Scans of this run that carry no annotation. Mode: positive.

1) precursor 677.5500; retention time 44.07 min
S (> 50 %): m/z 184.0731
M (10–50 %): m/z 185.0768; 186.0775
W (≤ 10 %): m/z 124.9997

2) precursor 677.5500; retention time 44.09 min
S (> 50 %): m/z 184.0369
M (10–50 %): m/z 185.0293; 186.0411; 659.6843
W (≤ 10 %): m/z 555.4400; 621.4697; 659.0253

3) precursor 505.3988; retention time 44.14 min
S (> 50 %): m/z 487.5035
M (10–50 %): m/z 283.1112; 445.4704; 449.3806; 469.7244; 473.5740; 488.4203; 496.9466
W (≤ 10 %): m/z 181.1877; 193.1649; 210.2267; 265.2877; 281.1630; 319.3953; 329.3494; 355.3236; 357.3831; 364.3402; 377.7480; 381.3436; 391.3695; 412.2487; 417.4779; 428.3613; 431.4454; 447.4625; 448.4766; 450.4583

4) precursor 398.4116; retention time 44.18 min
S (> 50 %): m/z 380.4082; 381.3826
M (10–50 %): m/z 299.1773; 342.3201; 366.4348
W (≤ 10 %): m/z 110.9827; 123.0447; 199.0207; 240.2472; 249.3075; 267.2661; 268.3116; 300.2393; 324.3458; 325.3292; 337.3955; 338.3530; 339.3185; 340.2686; 341.1992; 345.4283; 356.4125; 362.3581; 363.3478; 369.4339; 370.4276; 371.1971; 382.3600

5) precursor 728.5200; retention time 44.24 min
S (> 50 %): m/z 184.0177
M (10–50 %): m/z 669.5735; 710.5623; 711.5612
W (≤ 10 %): m/z 184.8941; 390.2850; 516.3582; 629.6238; 630.6718; 668.7047; 670.5044; 672.5437

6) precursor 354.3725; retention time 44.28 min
S (> 50 %): m/z 284.3019; 336.3497
M (10–50 %): m/z 103.1407; 267.1259; 268.2932; 285.2469; 294.2080; 295.2842; 308.3070; 310.2507; 319.3474; 337.2933
W (≤ 10 %): m/z 123.0902; 125.0739; 181.2306; 211.2336; 241.2292; 253.2882; 254.2660; 269.1491; 270.1552; 282.3451; 283.1928; 292.3618; 311.3836; 322.3852; 323.2444; 324.3794

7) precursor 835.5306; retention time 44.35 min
S (> 50 %): m/z 184.0728
M (10–50 %): m/z 146.9816; 748.4905
W (≤ 10 %): m/z 103.9376; 124.9365; 149.0441; 152.1873; 185.0755; 196.9887; 207.9990; 225.0440; 257.3115; 299.0619; 304.9871; 313.9473; 356.0654; 463.2180; 464.2199; 465.2340; 465.9363; 466.2415; 479.1796; 514.4565; 612.2524; 652.4965; 652.5969

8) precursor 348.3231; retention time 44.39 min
S (> 50 %): m/z 330.3368; 331.2567
M (10–50 %): m/z 313.1884
W (≤ 10 %): m/z 57.0218; 86.0723; 96.8948; 99.1160; 101.1249; 112.9712; 124.0880; 169.1236; 175.1858; 215.1077; 221.1068; 234.2191; 245.2399; 252.1998; 260.2366; 264.2350; 271.1608; 288.1083; 289.1828; 291.2882; 295.2167; 297.1969; 303.2901; 312.2187; 329.4088

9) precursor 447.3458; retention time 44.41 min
S (> 50 %): m/z 141.0492; 289.0488; 307.1604
M (10–50 %): m/z 99.0596
W (≤ 10 %): m/z 83.0530; 149.0138; 166.9719; 429.4105

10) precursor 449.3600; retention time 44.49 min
S (> 50 %): m/z 141.1311; 309.2536; 431.4721
M (10–50 %): m/z 85.1081; 99.0902; 123.0975; 142.1496; 143.1575; 165.1810; 289.3513; 290.2327; 291.2476; 308.2364; 413.4922; 430.5061; 432.1924
W (≤ 10 %): m/z 86.1064; 109.0910; 137.1499; 149.1436; 151.1648; 177.1451; 179.2185; 307.3011; 389.3753; 393.2471; 417.4930; 433.0789

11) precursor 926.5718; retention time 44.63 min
S (> 50 %): m/z 908.8151
M (10–50 %): m/z 286.9836; 321.3434; 654.6394; 663.8546; 666.7914; 697.7764; 742.8412; 776.7538; 839.7113; 841.6578; 866.8915; 867.8185; 868.8138; 884.4015; 890.9434; 895.3662; 909.9609
W (≤ 10 %): m/z 328.2160; 382.8054; 614.3983; 671.6154; 737.7723; 757.5676; 777.8872; 783.8193; 882.0066; 891.8243

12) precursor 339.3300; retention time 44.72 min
S (> 50 %): m/z 321.3219
M (10–50 %): m/z 111.1268; 247.2997; 265.2312; 303.3420; 304.2947; 322.3190
W (≤ 10 %): m/z 97.0976; 109.1280; 135.0511; 137.0894; 149.1558; 151.0875; 153.1870; 163.1531; 191.1869; 195.1560; 205.1553; 213.2446; 226.2232; 241.1725; 251.1628; 255.2705; 269.2915; 279.3504; 281.2925; 283.1661; 297.2507

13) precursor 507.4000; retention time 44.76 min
S (> 50 %): m/z 489.4498
M (10–50 %): m/z 447.5044; 448.3498
W (≤ 10 %): m/z 149.0802; 225.0854; 271.2858; 309.2523; 329.3265; 337.4042; 357.2142; 379.1203; 409.3904; 419.3595; 433.3891; 449.4541; 451.3752; 461.4858; 471.5414; 472.5175; 475.4001; 477.4477; 479.5737; 490.3113

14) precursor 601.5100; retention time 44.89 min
S (> 50 %): m/z 313.3319; 314.3172; 315.3248
M (10–50 %): m/z 583.5981
W (≤ 10 %): m/z 154.1290; 203.2205; 204.2466; 227.2758; 269.1629; 270.3152; 271.2531; 368.3856; 369.4101; 470.4384; 543.5820; 545.4376; 565.5144; 584.5878

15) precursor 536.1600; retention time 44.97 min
S (> 50 %): m/z 149.0446; 281.0506; 299.0611
M (10–50 %): m/z 167.0551; 221.0839; 344.9758; 359.0277; 415.0359
W (≤ 10 %): m/z 147.0655; 223.0632; 225.0425; 239.0945; 326.9648; 341.0172; 355.0696

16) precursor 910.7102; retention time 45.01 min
S (> 50 %): m/z 650.6069
M (10–50 %): m/z 649.6448; 651.5485; 892.7419; 893.6173
W (≤ 10 %): m/z 255.2313; 299.0576; 308.0963; 340.2989; 367.3217; 368.3819; 478.4087; 575.6915; 624.6877; 628.8983; 647.4976; 648.8111; 654.7200; 658.5360; 668.6160; 722.3561; 725.7875; 812.6385; 823.7758; 852.7754; 862.6129; 874.7460; 875.8397

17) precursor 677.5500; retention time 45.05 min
S (> 50 %): m/z 184.0729
M (10–50 %): m/z 185.0766; 186.0773

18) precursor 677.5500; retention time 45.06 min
S (> 50 %): m/z 184.0671
M (10–50 %): m/z 185.0554; 186.0538; 659.7026
W (≤ 10 %): m/z 340.4164; 555.4702; 621.5039

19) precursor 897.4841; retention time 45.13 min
S (> 50 %): m/z 298.9927; 313.2731; 343.1938
M (10–50 %): m/z 280.9725; 399.2201; 449.1964; 599.5019; 897.4785
W (≤ 10 %): m/z 95.0854; 109.1010; 119.0855; 184.0730; 203.1792; 207.9977; 239.2362; 283.0188; 302.9638; 304.9616; 316.9926; 361.2733; 431.1914; 479.1863; 519.2047; 567.2010; 593.2422; 611.2490; 659.2506; 753.4368

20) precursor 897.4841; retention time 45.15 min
S (> 50 %): m/z 299.0010; 637.5481
M (10–50 %): m/z 343.2098; 585.3035; 655.6648
W (≤ 10 %): m/z 313.3019; 399.2533; 431.2694; 479.2391; 505.2965; 567.2787; 593.2979; 599.6912; 611.3607; 638.6981; 641.3063; 659.4763; 753.6641; 879.5819

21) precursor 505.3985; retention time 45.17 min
S (> 50 %): m/z 487.5836
M (10–50 %): m/z 281.0392; 417.3927; 445.5097; 447.5459; 449.4463; 497.2357
W (≤ 10 %): m/z 193.0831; 210.1813; 221.0869; 225.2701; 229.2748; 237.2077; 269.2102; 279.2798; 299.2275; 332.3234; 359.7353; 361.2507; 364.6842; 388.3127; 393.4730; 405.3855; 428.2974; 448.5392; 459.4752; 473.6865; 488.4366

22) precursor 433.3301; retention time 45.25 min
S (> 50 %): m/z 141.1122; 275.1339; 289.1132; 320.9368; 415.4363
M (10–50 %): m/z 85.0956; 99.0971; 127.1026; 148.9911; 293.2459; 307.3527; 322.9519; 375.4530; 416.3809
W (≤ 10 %): m/z 109.0545; 123.1217; 167.1361; 210.9969; 316.3921; 319.0150; 321.9993; 335.3347; 345.3204; 373.4507; 377.3873; 387.4790; 397.4049; 405.4678

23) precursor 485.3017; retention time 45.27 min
S (> 50 %): m/z 467.5087
M (10–50 %): m/z 425.2099; 450.3955; 468.4350
W (≤ 10 %): m/z 213.2561; 283.1128; 291.2749; 294.2482; 331.2903; 335.3985; 342.2953; 353.4004; 357.3729; 359.3323; 366.3625; 387.3521; 409.4546; 411.3730; 412.4522; 421.4139; 426.4016; 427.4196; 429.3168; 439.4843; 449.5150; 453.4228; 455.4243; 477.0712

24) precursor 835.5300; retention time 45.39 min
S (> 50 %): m/z 184.0730
M (10–50 %): m/z 185.0763; 748.4929
W (≤ 10 %): m/z 104.1073; 106.8985; 124.8906; 129.9510; 149.0451; 207.9977; 221.0854; 221.8113; 223.1524; 281.2477; 300.0649; 309.2813; 355.0700; 357.0684; 357.8638; 358.0660; 371.8755; 428.7526; 499.8492; 567.4300; 645.1974; 650.5223; 652.5966; 691.4380; 746.9343

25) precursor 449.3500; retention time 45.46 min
S (> 50 %): m/z 142.1444; 290.2057; 291.1744; 431.5190
M (10–50 %): m/z 86.0987; 99.1245; 100.1383; 143.1354; 289.1097; 307.2952; 308.2451; 309.2410
W (≤ 10 %): m/z 137.1666; 149.0374; 149.9452; 151.1227; 165.1564; 277.3427; 321.3771; 351.3817; 365.3707; 379.7032; 389.4424; 393.3933; 403.4569; 417.5107; 432.3979; 433.1622

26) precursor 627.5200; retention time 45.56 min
S (> 50 %): m/z 314.3631; 339.3210; 340.3325; 341.3071
W (≤ 10 %): m/z 203.2058; 204.1227; 269.2496; 270.3065; 271.2492; 315.2092; 342.0023; 343.2727; 344.3536; 394.4341; 395.3456; 553.6915; 567.2194; 569.5785; 571.4870; 609.5598; 610.5089

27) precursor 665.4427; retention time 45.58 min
S (> 50 %): m/z 540.5376; 541.5229; 607.5471; 609.4600; 647.7097
M (10–50 %): m/z 535.2438; 605.0517; 606.8272; 608.6385; 629.8118; 630.8346; 647.0280; 648.5950
W (≤ 10 %): m/z 184.1488; 405.3675; 409.2290; 416.4843; 449.4496; 455.4608; 533.7581; 542.2840; 550.6201; 553.4059; 567.3027; 577.5254; 591.5905; 605.8256; 621.6868

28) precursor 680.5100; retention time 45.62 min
S (> 50 %): m/z 184.0404
M (10–50 %): m/z 185.0384; 186.0296; 423.3748
W (≤ 10 %): m/z 340.3070; 341.3893; 424.3553; 662.6706

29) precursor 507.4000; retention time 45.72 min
S (> 50 %): m/z 489.5160
M (10–50 %): m/z 448.5094
W (≤ 10 %): m/z 225.2058; 253.1949; 351.4083; 419.4408; 449.4698; 451.4477; 463.4712; 471.5147; 475.5753; 477.6970; 490.4785

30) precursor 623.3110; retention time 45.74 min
S (> 50 %): m/z 267.2017; 606.1628
M (10–50 %): m/z 322.0133; 567.3564
W (≤ 10 %): m/z 249.1906; 313.2415; 511.2943; 563.6406; 604.5587

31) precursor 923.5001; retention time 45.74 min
S (> 50 %): m/z 298.9925; 343.1935
M (10–50 %): m/z 227.2002; 280.9723; 321.2098; 339.2887; 369.2092; 475.2121; 625.5184; 923.4951
W (≤ 10 %): m/z 91.0543; 95.0853; 109.1011; 119.0851; 121.1009; 184.0728; 203.1791; 265.2510; 313.2723; 361.2721; 399.2199; 457.2027; 479.1867; 545.2204; 567.2009; 637.2631; 659.2490; 779.4528

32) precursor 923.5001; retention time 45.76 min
S (> 50 %): m/z 663.5656
M (10–50 %): m/z 299.0290; 343.2470
W (≤ 10 %): m/z 339.3291; 369.2068; 399.3601; 457.3304; 479.2582; 545.3502; 567.3008; 585.3351; 619.3833; 625.7201; 641.4375; 681.5894; 779.6428; 905.5104

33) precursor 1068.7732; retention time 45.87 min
S (> 50 %): m/z 227.2001; 283.2626
M (10–50 %): m/z 255.2312
W (≤ 10 %): m/z 111.0438

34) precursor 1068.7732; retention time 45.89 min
S (> 50 %): m/z 283.2456
M (10–50 %): m/z 227.1509; 255.1874; 1051.8950
W (≤ 10 %): m/z 309.3120; 327.2497; 487.3013; 543.5523; 575.6406

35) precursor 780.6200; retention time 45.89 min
S (> 50 %): m/z 184.0730; 227.2002; 255.2312
M (10–50 %): m/z 185.0767
W (≤ 10 %): m/z 186.0775

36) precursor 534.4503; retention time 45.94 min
S (> 50 %): m/z 516.5933
M (10–50 %): m/z 447.5111; 461.3652; 479.4122; 499.5102; 515.6884; 517.4719
W (≤ 10 %): m/z 235.2607; 266.3279; 278.3253; 404.2183; 411.4321; 419.8054; 433.5046; 434.5177; 439.3300; 458.4899; 460.6922; 477.5412; 478.6689; 481.2154; 486.5719; 488.5455; 489.5306; 492.5331; 498.8148; 506.6629; 526.1191

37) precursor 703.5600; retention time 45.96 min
S (> 50 %): m/z 184.0782
M (10–50 %): m/z 185.0411; 685.6614
W (≤ 10 %): m/z 186.0558; 684.6683

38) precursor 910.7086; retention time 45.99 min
S (> 50 %): m/z 650.6078
M (10–50 %): m/z 282.9489; 284.0647; 285.0740; 648.5888; 649.6152
W (≤ 10 %): m/z 227.2177; 286.1145; 431.2839; 625.5515; 626.7533; 627.5187; 628.5634; 646.5519; 647.6359; 651.5880; 666.7535; 725.6863; 823.0099; 852.7461; 875.7816; 892.8411; 893.8392

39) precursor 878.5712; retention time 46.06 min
S (> 50 %): m/z 791.6512; 860.7090
M (10–50 %): m/z 184.1086; 255.2292; 287.0923; 310.1503; 354.3223; 364.8300; 572.4973; 586.8552; 596.7445; 616.8347; 625.5371; 679.5421; 693.5890; 695.7064; 712.3451; 718.5834; 773.7291; 804.6304; 818.8699; 832.5592; 835.4719; 842.9493; 843.7126; 846.7642; 861.8975; 870.2289

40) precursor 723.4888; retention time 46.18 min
S (> 50 %): m/z 540.4744
M (10–50 %): m/z 146.9815; 664.4661
W (≤ 10 %): m/z 184.0730; 500.4817; 518.4919

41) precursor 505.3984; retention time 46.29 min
S (> 50 %): m/z 487.4995
M (10–50 %): m/z 445.7794; 459.3922; 473.4431; 488.4907; 496.9424
W (≤ 10 %): m/z 117.0189; 149.0595; 195.1106; 281.1794; 299.2230; 318.3911; 331.2308; 333.2989; 351.2479; 365.4414; 369.2395; 372.2541; 405.7701; 411.2194; 413.2079; 443.3877; 448.3805; 449.5347; 460.1299; 463.5324; 469.5689; 470.7220

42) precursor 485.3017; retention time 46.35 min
S (> 50 %): m/z 466.4886; 467.4243
M (10–50 %): m/z 425.4615; 429.3640; 449.4414; 468.3905
W (≤ 10 %): m/z 149.1734; 205.1812; 215.1079; 233.1695; 251.1867; 345.2437; 353.2259; 359.3174; 368.4264; 369.4322; 389.3835; 397.3244; 411.4183; 426.4977; 428.4746; 439.4759; 441.3146; 450.4799; 452.5353; 453.4288; 457.3475; 477.0166

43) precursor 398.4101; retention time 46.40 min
S (> 50 %): m/z 338.3769; 356.3876; 380.3874
M (10–50 %): m/z 368.3876
W (≤ 10 %): m/z 97.1010; 109.1018; 111.1165; 242.2846; 268.2986; 271.3190; 282.3136; 299.2577; 300.3242; 312.3612; 350.3782; 370.3313

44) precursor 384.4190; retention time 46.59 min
S (> 50 %): m/z 366.4421
M (10–50 %): m/z 328.3499; 356.4425; 367.3758
W (≤ 10 %): m/z 184.2239; 268.3145; 300.3130; 324.3676; 349.4226; 354.4196

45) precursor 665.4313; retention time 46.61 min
S (> 50 %): m/z 647.5071
M (10–50 %): m/z 591.4557; 609.4439
W (≤ 10 %): m/z 540.5594; 541.5674; 553.3386; 608.7933; 648.4028

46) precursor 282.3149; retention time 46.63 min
S (> 50 %): m/z 265.2187
M (10–50 %): m/z 247.2121; 264.2260
W (≤ 10 %): m/z 81.0844; 109.1253; 121.1282; 123.0187; 124.0293; 135.1398; 142.1775; 149.1214; 151.1870; 156.1306; 170.2203; 181.2285; 184.2120; 198.1968; 205.1873; 212.1962; 222.1988; 223.2376; 226.2316; 236.2200; 238.1723; 240.2004; 246.2138

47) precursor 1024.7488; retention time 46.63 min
S (> 50 %): m/z 227.2001; 283.2626
M (10–50 %): m/z 255.2312
W (≤ 10 %): m/z 99.0439; 111.0439; 155.0699

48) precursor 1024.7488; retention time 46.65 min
S (> 50 %): m/z 283.2827
M (10–50 %): m/z 227.1885; 255.2137; 1007.8202
W (≤ 10 %): m/z 255.8794; 309.3485; 359.3154; 415.4408; 531.4481; 1006.6626

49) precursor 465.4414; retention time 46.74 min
S (> 50 %): m/z 155.1048; 393.4445; 447.4661
M (10–50 %): m/z 123.0827; 324.3813; 325.3954; 409.3976; 433.4925; 446.5023; 448.4067
W (≤ 10 %): m/z 111.1239; 125.1262; 137.0746; 138.0881; 139.1818; 236.2714; 237.2727; 269.2879; 326.3973; 334.4113; 375.4648; 405.4031; 407.4002; 418.4583; 419.4565; 429.4778

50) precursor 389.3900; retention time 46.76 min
S (> 50 %): m/z 371.3647
M (10–50 %): m/z 135.0435; 151.0268; 161.0148; 177.1295; 372.2599
W (≤ 10 %): m/z 107.1181; 109.0156; 123.0710; 149.0885; 179.1838; 207.1506; 249.2413; 263.2437; 279.2463; 291.3100; 305.3051; 315.2228; 319.3977; 329.3922; 331.3907

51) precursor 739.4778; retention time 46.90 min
S (> 50 %): m/z 184.0013; 680.5430
W (≤ 10 %): m/z 185.0442; 503.3761; 556.5329; 598.5771; 608.8233; 641.6045; 679.5576; 681.3456; 683.5193; 721.6962

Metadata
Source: Homo sapiens
Acquired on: LTQ Orbitrap Velos
Sample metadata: time: 48 h; material: primary lung fibroblasts; method: lipidomics LC-MS/MS, HSST3 column, positive mode; treatment: icMERS-CoV infection
Data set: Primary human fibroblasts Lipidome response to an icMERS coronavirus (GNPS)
